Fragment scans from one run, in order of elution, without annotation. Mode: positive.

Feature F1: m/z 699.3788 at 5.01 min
120.0803 [75], 124.0848 [67], 129.1001 [70], 133.0860 [213], 136.0744 [94], 137.0592 [72], 144.0751 [67], 166.0883 [84], 169.0923 [71], 177.1092 [240], 180.1048 [118], 182.0840 [73], 215.1398 [110], 225.1086 [72], 229.1573 [74], 245.1317 [70], 272.0861 [72], 279.1698 [69], 286.1203 [92], 303.1498 [75], 304.1279 [70], 342.1494 [74], 349.1818 [111], 357.1797 [80], 393.2135 [72], 401.1922 [77], 412.1851 [67], 437.2382 [93], 481.2554 [148], 497.2242 [72], 525.2831 [89], 579.3680 [68], 696.3686 [244], 696.8607 [193], 697.3775 [108], 699.3782 [999].

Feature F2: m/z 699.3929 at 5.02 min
111.0430 [308], 120.0790 [421], 124.0778 [296], 133.0864 [985], 155.0705 [418], 177.1112 [520], 180.0989 [418], 191.1143 [282], 195.1188 [293], 196.1204 [270], 197.1250 [323], 199.0955 [305], 213.1636 [363], 215.1362 [430], 217.1355 [465], 221.0943 [296], 221.1393 [288], 228.1334 [383], 229.1262 [291], 232.1225 [346], 239.1477 [610], 247.1469 [317], 261.1281 [581], 286.1373 [305], 287.1476 [270], 294.1162 [360], 298.1138 [270], 300.1474 [276], 343.2014 [305], 393.2074 [285], 437.2322 [412], 525.2835 [531], 582.2447 [276], 696.3613 [999], 696.8701 [404], 697.3768 [369].

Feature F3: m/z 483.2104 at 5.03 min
95.0571 [198], 107.0515 [273], 110.0699 [594], 120.0812 [244], 121.0915 [198], 126.0508 [239], 127.0011 [228], 132.0753 [271], 137.0617 [246], 156.0759 [999], 157.0955 [209], 166.0593 [198], 166.0841 [207], 180.1012 [378], 181.1005 [218], 193.1283 [280], 201.1217 [244], 217.1317 [214], 224.0890 [298], 226.0823 [212], 268.0998 [212], 286.1074 [931], 301.1526 [250], 306.1126 [360], 311.1332 [214], 321.1205 [221], 324.1230 [250], 331.1389 [328], 348.1499 [248], 358.1287 [619], 359.1355 [758], 360.1417 [860], 361.1371 [250], 361.1796 [344], 466.2962 [232], 481.2519 [246].

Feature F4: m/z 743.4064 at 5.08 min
130.0571 [48], 133.0845 [115], 134.0878 [53], 147.0422 [62], 150.0547 [58], 164.0801 [50], 166.0892 [45], 173.0858 [74], 173.1263 [47], 180.0995 [53], 199.0907 [45], 215.1381 [71], 229.1518 [57], 245.1109 [54], 269.1401 [49], 284.1315 [53], 284.1952 [54], 289.1577 [46], 300.1564 [66], 301.1569 [47], 305.1568 [80], 355.1163 [47], 375.1979 [54], 393.2053 [90], 413.1644 [49], 419.2309 [55], 481.2616 [73], 507.2766 [50], 525.2880 [59], 551.3091 [49], 569.3164 [46], 673.3655 [56], 740.3920 [138], 740.9036 [122], 741.3992 [91], 743.4024 [999].

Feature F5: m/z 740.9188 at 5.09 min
111.0408 [378], 130.0615 [413], 133.0835 [999], 147.1168 [343], 166.0842 [494], 177.0523 [453], 177.1106 [407], 180.1009 [299], 205.0853 [273], 229.1536 [680], 247.1001 [256], 260.1411 [273], 261.1300 [372], 283.1707 [261], 290.1776 [267], 303.1648 [276], 305.1562 [424], 331.1703 [427], 334.1589 [410], 340.1944 [320], 341.1865 [261], 343.1131 [264], 347.1183 [311], 358.1569 [282], 389.1696 [267], 393.2107 [459], 419.2273 [279], 434.2317 [264], 437.2414 [659], 481.2621 [261], 485.2341 [363], 491.1847 [267], 491.2229 [325], 526.3862 [369], 569.3113 [369], 718.3680 [299].

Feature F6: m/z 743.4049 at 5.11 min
111.0437 [81], 133.0851 [257], 136.0732 [95], 147.1145 [80], 148.0744 [92], 159.0923 [75], 163.0430 [59], 177.1119 [99], 181.0920 [64], 181.1078 [71], 187.0721 [69], 199.0954 [72], 207.0656 [76], 212.8186 [63], 221.1363 [84], 227.1083 [104], 243.1193 [105], 269.1348 [62], 287.0462 [65], 294.1871 [82], 319.1245 [61], 361.0970 [60], 393.2057 [79], 401.1674 [81], 415.1997 [65], 481.2611 [102], 561.2719 [76], 569.3135 [79], 619.2526 [59], 639.3450 [62], 673.0618 [67], 726.3669 [65], 740.3943 [123], 740.8896 [107], 741.3962 [99], 743.4033 [999].

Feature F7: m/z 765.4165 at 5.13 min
124.0743 [96], 132.0778 [86], 133.0844 [206], 136.0745 [158], 166.0861 [75], 167.0872 [75], 177.0581 [72], 177.1116 [68], 180.1019 [63], 189.1276 [77], 207.0621 [72], 215.1379 [59], 230.1562 [63], 235.1182 [82], 263.1347 [63], 273.1465 [74], 294.1351 [86], 343.1579 [81], 345.1380 [59], 349.1816 [108], 362.1378 [89], 393.2097 [91], 433.0919 [79], 481.2613 [72], 505.2764 [58], 518.1934 [68], 519.1965 [244], 520.1906 [74], 525.2867 [89], 526.3026 [67], 622.2398 [62], 642.2687 [63], 762.4083 [124], 762.9124 [171], 763.4096 [97], 765.4172 [999].

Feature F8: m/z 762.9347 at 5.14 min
110.0695 [308], 120.0818 [331], 133.0842 [999], 134.0899 [317], 136.0765 [531], 155.0713 [300], 173.0763 [514], 175.0905 [328], 180.1008 [702], 181.1029 [294], 187.1080 [368], 207.0647 [291], 215.1376 [428], 229.1522 [394], 261.1330 [300], 275.1277 [340], 288.1572 [334], 303.1626 [308], 305.1602 [305], 315.1660 [300], 317.1521 [340], 331.1727 [297], 349.1808 [428], 361.1543 [382], 362.1332 [354], 380.0756 [291], 393.2196 [348], 394.2135 [400], 418.1241 [314], 437.2356 [388], 462.2267 [331], 482.2641 [325], 525.2873 [345], 569.3077 [562], 630.2418 [280], 741.4025 [371].

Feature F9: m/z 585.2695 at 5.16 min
97.0409 [216], 110.0685 [336], 120.0801 [407], 129.1005 [226], 130.0851 [294], 161.0567 [256], 180.1012 [698], 193.1058 [219], 199.1848 [261], 201.1189 [677], 209.0906 [202], 215.1374 [999], 217.1319 [369], 221.0816 [310], 229.1535 [395], 235.1042 [268], 257.1321 [254], 271.1443 [216], 287.0642 [221], 287.1491 [275], 291.1709 [296], 295.0750 [324], 296.0781 [306], 299.1375 [207], 300.1465 [249], 301.1581 [230], 311.1713 [242], 312.1934 [273], 321.1229 [291], 341.1604 [329], 343.1651 [353], 369.1834 [233], 409.2727 [219], 459.2018 [223], 497.2055 [237], 508.1787 [245].

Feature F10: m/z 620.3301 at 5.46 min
105.9862 [90], 125.9893 [87], 180.0989 [80], 186.9621 [99], 206.1166 [420], 207.1192 [85], 247.9310 [88], 269.9356 [152], 277.1902 [425], 278.1942 [80], 287.9476 [93], 289.9421 [106], 299.1367 [96], 301.1589 [87], 331.9535 [82], 343.1640 [141], 349.9622 [85], 351.9554 [90], 393.9717 [327], 413.9771 [261], 415.9733 [179], 454.2705 [382], 455.2706 [83], 455.9844 [222], 457.9831 [90], 466.2306 [87], 472.2762 [236], 473.2802 [121], 475.9911 [195], 477.9882 [433], 496.2475 [81], 540.0070 [999], 541.0083 [162], 558.0146 [319], 591.3122 [82], 620.3334 [85].

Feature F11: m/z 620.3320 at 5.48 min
125.9918 [102], 136.0786 [92], 180.0999 [85], 186.9621 [74], 201.1218 [75], 206.1179 [281], 227.9294 [98], 250.1423 [77], 269.9330 [88], 277.1923 [184], 278.1872 [87], 287.9431 [76], 290.9240 [95], 331.9503 [160], 343.1618 [96], 351.9601 [115], 353.9563 [104], 373.1732 [179], 393.9686 [206], 395.9641 [111], 413.9773 [181], 414.9738 [84], 415.9713 [111], 454.2664 [230], 455.9876 [135], 464.2181 [225], 465.2188 [127], 472.2767 [125], 475.9911 [305], 477.9891 [434], 478.9922 [87], 540.0056 [999], 541.0067 [167], 558.0168 [299], 568.2656 [85], 620.3329 [97].

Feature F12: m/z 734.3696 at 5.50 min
136.0780 [91], 156.0773 [48], 166.0851 [117], 167.0626 [55], 180.1012 [327], 205.1665 [45], 215.1403 [55], 224.0588 [50], 243.1171 [61], 247.1723 [43], 252.1268 [62], 253.0665 [54], 274.1507 [54], 289.1602 [49], 301.1514 [92], 303.1657 [121], 307.1220 [999], 308.1279 [175], 309.1183 [44], 327.1402 [51], 343.1593 [65], 358.2176 [48], 374.1619 [50], 395.1518 [50], 396.2169 [48], 430.3291 [90], 432.2051 [151], 433.2090 [61], 434.1998 [60], 445.6600 [70], 453.2113 [45], 485.2263 [179], 493.7909 [43], 572.1153 [48], 607.2925 [47], 732.3635 [44].

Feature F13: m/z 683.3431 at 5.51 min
130.0825 [188], 144.0758 [198], 163.0406 [230], 185.1224 [155], 213.2133 [133], 255.1546 [150], 257.1292 [138], 263.1371 [152], 297.1168 [176], 303.1623 [191], 305.1486 [150], 314.1035 [177], 321.2314 [130], 345.1517 [182], 367.1169 [170], 375.1122 [186], 375.1537 [133], 377.1386 [155], 389.1458 [133], 392.9988 [140], 435.1884 [999], 436.1906 [215], 437.1916 [256], 448.1761 [131], 463.1779 [133], 511.2056 [130], 521.1509 [307], 522.1588 [153], 530.2412 [150], 559.2642 [196], 571.3073 [153], 605.1908 [141], 622.0289 [179], 645.6495 [140], 666.2631 [130], 683.3423 [740].

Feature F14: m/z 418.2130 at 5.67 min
91.0563 [153], 107.0522 [192], 109.0913 [159], 133.0941 [155], 144.0998 [174], 145.0286 [196], 148.0807 [140], 155.0125 [142], 157.0012 [148], 160.0746 [236], 166.0854 [565], 173.0293 [146], 173.1370 [142], 174.0637 [183], 178.0833 [142], 180.1019 [318], 194.1494 [159], 197.1393 [170], 213.1021 [174], 220.1212 [159], 228.0818 [148], 234.1150 [199], 235.1258 [166], 252.1473 [153], 261.0993 [759], 291.1044 [142], 292.1134 [321], 294.1370 [999], 295.1398 [463], 297.1249 [210], 335.0832 [140], 343.1653 [469], 344.1611 [159], 373.8316 [142], 406.3107 [142], 416.3505 [933].

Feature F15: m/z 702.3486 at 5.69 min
136.0744 [66], 166.0844 [70], 177.0513 [107], 180.1027 [113], 181.0936 [59], 192.1010 [49], 215.1401 [57], 219.1078 [54], 224.0906 [63], 229.1565 [74], 277.1185 [59], 287.1015 [60], 301.1547 [54], 303.1688 [94], 323.1547 [50], 343.1670 [70], 358.0447 [48], 367.1596 [61], 383.1846 [73], 400.1845 [76], 411.1733 [80], 412.1795 [90], 437.1703 [485], 438.1706 [80], 452.1865 [73], 454.1952 [999], 455.2027 [548], 456.2070 [56], 505.2389 [120], 578.2739 [414], 578.3570 [64], 579.2762 [281], 580.2877 [74], 590.3072 [56], 624.3525 [49], 702.3466 [986].

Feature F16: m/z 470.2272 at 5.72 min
120.0795 [34], 138.0921 [31], 146.0582 [37], 147.0785 [36], 160.0519 [32], 161.1318 [43], 164.0706 [44], 166.0453 [39], 166.0837 [32], 173.1378 [31], 180.1024 [147], 191.0872 [32], 193.1342 [40], 206.0747 [32], 221.0474 [35], 266.1164 [36], 267.1152 [42], 273.2156 [36], 287.1377 [50], 316.2173 [31], 317.1483 [51], 327.1346 [61], 332.1242 [37], 343.1639 [83], 344.1690 [31], 345.1012 [34], 345.1435 [999], 346.1453 [308], 347.0906 [31], 347.1523 [55], 351.1518 [32], 364.1486 [34], 386.1156 [32], 436.2126 [34], 468.2351 [36], 468.2988 [61].

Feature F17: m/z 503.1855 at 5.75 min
162.0903 [48], 166.0858 [77], 180.0461 [41], 206.0801 [104], 318.0778 [40], 343.1624 [38], 360.0881 [36], 378.0992 [999], 379.1038 [193], 380.0977 [66].

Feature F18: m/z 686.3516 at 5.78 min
129.1020 [122], 136.0725 [199], 153.0559 [120], 165.0533 [117], 166.0874 [130], 175.1218 [92], 182.0760 [155], 184.1147 [92], 201.0513 [99], 201.0898 [94], 207.0641 [145], 226.1154 [102], 243.0950 [109], 289.1489 [103], 301.1487 [190], 304.1648 [98], 316.1920 [92], 320.1737 [97], 335.1407 [93], 343.1622 [95], 361.1500 [101], 398.1654 [93], 398.2050 [123], 412.1888 [97], 436.1873 [130], 437.1960 [125], 438.1982 [999], 439.1985 [379], 440.2066 [163], 463.2053 [98], 489.2562 [90], 561.2709 [270], 562.2751 [346], 563.2841 [135], 672.3292 [122], 686.3550 [488].

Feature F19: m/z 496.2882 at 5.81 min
54.9932 [72], 129.1040 [92], 134.0999 [102], 137.0586 [113], 147.1156 [88], 148.0590 [236], 149.1342 [111], 165.0953 [75], 166.0871 [100], 175.1280 [98], 177.0543 [120], 180.0998 [115], 185.0767 [77], 202.1012 [132], 207.1077 [77], 216.1027 [81], 219.1601 [82], 220.1170 [839], 221.1197 [223], 225.1058 [79], 230.0760 [114], 246.1352 [100], 257.7929 [78], 259.1871 [72], 283.1414 [100], 291.1193 [75], 295.1078 [83], 319.1321 [106], 343.1659 [178], 344.1690 [110], 372.1374 [94], 373.2580 [91], 397.1502 [73], 418.1866 [81], 467.2376 [81], 496.2900 [999].

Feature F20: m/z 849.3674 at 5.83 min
110.0690 [193], 147.0429 [557], 161.0516 [164], 177.0538 [999], 178.0576 [322], 180.0976 [328], 181.1018 [193], 203.0970 [233], 212.0797 [164], 235.1444 [211], 240.1506 [184], 272.1318 [193], 313.1577 [219], 323.0922 [251], 341.1146 [205], 343.1638 [233], 378.0847 [203], 411.1899 [276], 433.2258 [182], 439.1806 [916], 440.1928 [320], 464.2156 [178], 468.1598 [168], 543.2901 [170], 585.2193 [271], 586.2227 [328], 587.2574 [170], 591.3179 [466], 592.3206 [170], 608.3633 [166], 615.2299 [284], 616.2391 [302], 659.2444 [176], 673.3058 [178], 770.4240 [213], 788.3994 [164].

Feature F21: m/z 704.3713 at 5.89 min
166.0846 [33], 177.0554 [64], 180.1011 [31], 299.1398 [32], 343.1643 [999], 344.1686 [193], 345.1750 [50], 380.1592 [40], 381.1695 [34], 452.1831 [209], 453.1884 [127], 454.1956 [147], 455.1974 [84], 466.2314 [116], 467.2366 [126], 468.2473 [46], 518.2276 [30], 577.2637 [352], 578.2744 [129], 579.2742 [71], 580.2833 [40], 591.3177 [679], 592.3192 [363], 593.3251 [113], 702.3513 [180].

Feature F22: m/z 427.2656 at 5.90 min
106.0648 [79], 114.0639 [85], 119.0478 [75], 124.0745 [82], 136.0770 [117], 137.0607 [113], 138.0918 [127], 145.0255 [126], 147.0463 [229], 160.0457 [86], 161.0393 [62], 161.1629 [63], 164.0670 [83], 166.0846 [124], 177.0550 [130], 180.1027 [154], 210.1393 [68], 252.1047 [78], 273.2211 [119], 278.1265 [92], 284.1375 [85], 285.0899 [69], 287.1436 [71], 303.1290 [63], 303.1859 [86], 305.1196 [72], 309.1597 [90], 333.1540 [79], 343.1635 [132], 359.2495 [63], 379.6807 [69], 407.2249 [78], 409.3898 [67], 410.3082 [102], 425.2502 [90], 427.2646 [999].

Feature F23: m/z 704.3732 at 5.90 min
289.1299 [34], 343.1645 [999], 344.1690 [260], 345.1700 [57], 380.1581 [35], 392.1718 [36], 410.1702 [36], 452.1792 [138], 453.1887 [122], 454.1928 [87], 466.2306 [149], 467.2405 [162], 468.2462 [70], 469.2549 [32], 577.2664 [235], 578.2707 [83], 579.2770 [35], 591.3168 [703], 592.3213 [287], 593.3268 [218], 594.3369 [42], 702.3475 [126].

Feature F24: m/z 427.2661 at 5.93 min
119.0477 [98], 126.0898 [145], 140.0743 [103], 143.0684 [105], 147.0424 [231], 156.0735 [115], 159.1155 [134], 161.1308 [123], 165.0894 [113], 166.0860 [340], 175.1128 [105], 177.0525 [284], 177.0926 [99], 180.1007 [101], 189.0683 [102], 191.1449 [105], 193.1000 [98], 201.0535 [115], 218.1233 [102], 219.1196 [98], 221.0895 [118], 229.1460 [103], 238.0824 [99], 253.1931 [223], 262.1125 [121], 265.0214 [98], 285.0844 [133], 297.1096 [125], 301.1573 [105], 302.1363 [243], 303.1075 [117], 343.1637 [204], 345.0959 [121], 422.2423 [109], 425.2494 [107], 427.2653 [999].

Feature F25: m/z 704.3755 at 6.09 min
343.1651 [999], 344.1679 [238], 345.1701 [59], 458.2052 [115], 459.2089 [36], 466.2309 [91], 467.2405 [109], 468.2437 [42], 591.3170 [606], 592.3193 [247], 593.3275 [106].

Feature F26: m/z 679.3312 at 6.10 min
124.0745 [279], 129.1043 [119], 147.1112 [119], 148.0757 [126], 164.0699 [210], 166.0853 [225], 192.1024 [999], 204.1012 [129], 220.0975 [224], 221.0963 [130], 264.0880 [328], 264.1240 [131], 266.1013 [240], 274.1395 [125], 289.1512 [174], 299.1360 [169], 301.1543 [687], 302.1583 [214], 314.1139 [124], 317.1815 [369], 318.1876 [135], 343.1633 [438], 344.1647 [122], 357.1832 [130], 358.1929 [133], 359.1554 [238], 385.1721 [119], 389.1702 [286], 390.1689 [197], 412.1552 [121], 464.2151 [151], 465.2185 [161], 492.2433 [145], 554.2547 [136], 555.2458 [127], 677.3410 [121].

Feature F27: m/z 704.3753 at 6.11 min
289.1255 [55], 343.1646 [999], 344.1676 [318], 345.1719 [66], 458.2050 [142], 459.2097 [44], 464.2138 [31], 466.2308 [100], 467.2402 [97], 468.2418 [50], 469.2505 [37], 579.2789 [50], 589.2990 [44], 591.3168 [691], 592.3185 [261], 593.3229 [86], 594.3336 [35].

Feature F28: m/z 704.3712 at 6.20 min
343.1631 [999], 344.1663 [221], 345.1686 [34], 466.2295 [120], 467.2365 [123], 591.3140 [852], 592.3163 [387], 593.3184 [78].

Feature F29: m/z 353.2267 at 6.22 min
114.0651 [311], 136.0734 [82], 164.0677 [160], 166.0840 [33], 180.0974 [50], 211.1213 [84], 225.1344 [50], 283.1433 [34], 343.1614 [999], 344.1657 [200], 345.1680 [46], 353.2281 [125].

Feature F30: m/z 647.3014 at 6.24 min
138.0885 [191], 148.0737 [135], 164.0676 [136], 166.0833 [529], 204.0641 [349], 285.1213 [278], 286.1181 [136], 297.1215 [217], 301.1530 [202], 309.1227 [127], 325.1135 [345], 327.1298 [360], 337.1144 [744], 338.1186 [208], 339.1295 [370], 340.1330 [134], 343.1610 [129], 371.1560 [263], 422.1992 [152], 432.1872 [430], 448.1909 [157], 449.1862 [205], 450.1996 [999], 451.1995 [311], 462.1971 [387], 463.1963 [205], 474.1990 [165], 476.1741 [208], 490.1932 [579], 491.1984 [336], 492.2055 [395], 493.2098 [130], 522.2151 [150], 597.2667 [248], 615.2736 [758], 616.2780 [357].

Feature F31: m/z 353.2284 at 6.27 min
114.0651 [449], 115.0663 [63], 136.0761 [152], 164.0692 [189], 166.0862 [56], 180.1006 [73], 196.1003 [35], 210.1133 [48], 211.1218 [85], 212.1250 [39], 225.1349 [76], 269.1254 [56], 283.1422 [64], 284.1442 [31], 307.1413 [30], 325.1554 [34], 343.1628 [999], 344.1655 [319], 345.1676 [59], 353.2289 [57].

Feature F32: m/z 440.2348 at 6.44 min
117.0336 [107], 124.0752 [43], 125.0837 [46], 140.0679 [31], 145.0280 [535], 146.0318 [37], 149.0593 [133], 175.0383 [64], 177.0538 [999], 178.0569 [120], 279.1037 [31], 307.0928 [56], 308.0663 [174], 309.0699 [38], 325.1060 [84], 326.1110 [35], 343.1642 [32], 351.0849 [124], 422.1594 [49], 423.1629 [38].

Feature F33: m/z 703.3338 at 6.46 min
166.0863 [47], 180.0992 [32], 289.1184 [68], 290.1021 [138], 343.1645 [879], 344.1669 [146], 381.1413 [191], 382.1477 [70], 411.1544 [108], 413.1642 [31], 415.1873 [57], 436.1602 [32], 441.1637 [34], 453.1643 [415], 454.1702 [347], 455.1801 [510], 456.1871 [126], 457.1881 [40], 458.2062 [39], 466.2326 [104], 467.2401 [103], 468.2502 [55], 519.2275 [33], 578.2490 [999], 579.2518 [534], 580.2538 [124], 589.2957 [45], 591.3162 [450], 592.3188 [137], 593.3251 [83], 685.3167 [37], 703.3333 [571].

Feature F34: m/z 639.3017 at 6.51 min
120.0800 [146], 138.0896 [129], 166.0838 [209], 206.1130 [140], 209.1302 [177], 210.1261 [213], 217.1158 [247], 223.1255 [125], 224.0885 [165], 245.1136 [129], 283.1690 [311], 287.0544 [153], 287.1343 [157], 288.1451 [121], 289.1540 [134], 299.1389 [154], 301.1540 [999], 302.1583 [200], 329.1514 [182], 330.1572 [133], 343.1667 [170], 367.1616 [138], 385.1702 [126], 401.1695 [268], 413.1720 [484], 414.1755 [180], 415.1770 [123], 429.1671 [578], 430.1618 [240], 431.1784 [735], 432.1820 [359], 433.1877 [153], 466.2252 [142], 516.2387 [225], 517.2372 [129], 639.3055 [189].

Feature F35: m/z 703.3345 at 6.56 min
290.1028 [54], 292.1170 [39], 343.1646 [127], 344.1709 [48], 381.1449 [155], 382.1495 [48], 383.1565 [36], 411.1540 [61], 412.1596 [39], 437.1692 [36], 441.1656 [35], 453.1655 [447], 454.1722 [484], 455.1806 [522], 456.1839 [152], 464.2163 [37], 465.2237 [33], 466.2303 [33], 578.2493 [999], 579.2531 [423], 580.2598 [64], 589.3020 [33], 591.3137 [73], 593.3277 [31], 703.3342 [392].

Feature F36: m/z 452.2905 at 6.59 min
109.1037 [33], 117.0715 [31], 124.0760 [33], 133.1019 [40], 135.1167 [38], 138.0910 [36], 144.1005 [31], 145.0976 [34], 147.1151 [63], 149.1323 [59], 159.1127 [35], 160.1179 [34], 173.0894 [40], 184.0792 [34], 201.1728 [30], 211.1471 [38], 215.1729 [31], 271.1431 [384], 271.1874 [43], 272.1480 [75], 283.1646 [33], 301.1545 [33], 313.1913 [32], 327.2079 [141], 328.1622 [33], 328.2134 [999], 329.2178 [271], 330.2218 [30], 401.2221 [33], 452.2906 [68].

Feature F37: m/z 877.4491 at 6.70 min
153.1693 [37], 156.0821 [39], 177.0555 [91], 188.0657 [36], 261.0978 [39], 263.1446 [46], 281.1178 [36], 291.1711 [68], 334.1559 [37], 355.2675 [70], 356.2680 [37], 373.2724 [45], 379.2004 [42], 402.3616 [37], 465.2216 [39], 476.2116 [37], 506.4598 [40], 513.2839 [46], 555.2631 [44], 570.2805 [52], 571.2923 [53], 586.2769 [64], 604.2574 [39], 629.2960 [945], 630.2980 [379], 631.3048 [119], 631.3602 [49], 632.3071 [48], 636.3579 [59], 680.3408 [71], 752.3613 [41], 753.3736 [132], 754.3789 [50], 755.3766 [102], 875.4473 [72], 877.4476 [999].

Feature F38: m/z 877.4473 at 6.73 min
129.0999 [33], 177.0537 [46], 180.1016 [45], 203.1162 [36], 259.1678 [40], 303.1597 [38], 309.2527 [33], 343.1622 [75], 348.2099 [32], 373.2741 [66], 395.2522 [35], 396.1379 [34], 450.2795 [33], 465.2265 [34], 466.2266 [33], 527.8442 [33], 556.2727 [32], 585.3067 [50], 586.2770 [52], 587.2849 [35], 589.3124 [34], 591.3309 [42], 611.2906 [46], 612.2785 [37], 621.8517 [35], 629.2969 [701], 629.3896 [36], 630.2986 [380], 631.3013 [109], 701.3115 [34], 752.3642 [35], 753.3681 [137], 754.3649 [89], 755.3739 [47], 875.4291 [44], 877.4481 [999].

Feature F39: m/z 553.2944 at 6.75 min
91.0537 [127], 105.0682 [164], 119.0836 [158], 130.0855 [252], 131.0840 [166], 144.1007 [278], 145.1007 [162], 148.0946 [166], 149.0947 [119], 183.0674 [131], 201.1642 [214], 203.1783 [131], 211.1444 [118], 227.1777 [124], 242.1342 [125], 274.1107 [173], 331.1881 [268], 332.1934 [144], 355.2612 [131], 376.2508 [168], 392.2790 [119], 395.2205 [136], 396.2303 [141], 413.2353 [317], 429.2294 [142], 431.2448 [222], 447.2364 [201], 448.2409 [164], 493.1863 [245], 502.3049 [140], 503.3112 [131], 512.1974 [170], 527.2029 [169], 529.2178 [231], 550.3890 [155], 553.2918 [999].

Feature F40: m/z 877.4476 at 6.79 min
86.9998 [60], 176.1021 [63], 177.0569 [102], 180.1040 [64], 208.9452 [64], 215.1363 [66], 263.1028 [69], 272.1752 [59], 275.1049 [68], 289.1560 [69], 299.1393 [92], 301.1622 [59], 302.2161 [59], 343.1644 [108], 357.2773 [77], 367.2582 [59], 367.6583 [62], 378.6512 [64], 515.1531 [84], 536.6262 [78], 556.2712 [84], 585.3148 [91], 586.2563 [118], 589.2949 [67], 591.3185 [89], 627.2836 [140], 629.2977 [719], 630.3013 [426], 642.1396 [63], 643.6768 [60], 750.2791 [68], 752.3559 [85], 753.3700 [70], 754.3733 [90], 875.4243 [84], 877.4450 [999].

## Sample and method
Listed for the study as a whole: Homo sapiens, Rattus norvegicus
Mass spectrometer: maXis
Preparation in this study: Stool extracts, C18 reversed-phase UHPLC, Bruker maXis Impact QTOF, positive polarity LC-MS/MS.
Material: stool
Method: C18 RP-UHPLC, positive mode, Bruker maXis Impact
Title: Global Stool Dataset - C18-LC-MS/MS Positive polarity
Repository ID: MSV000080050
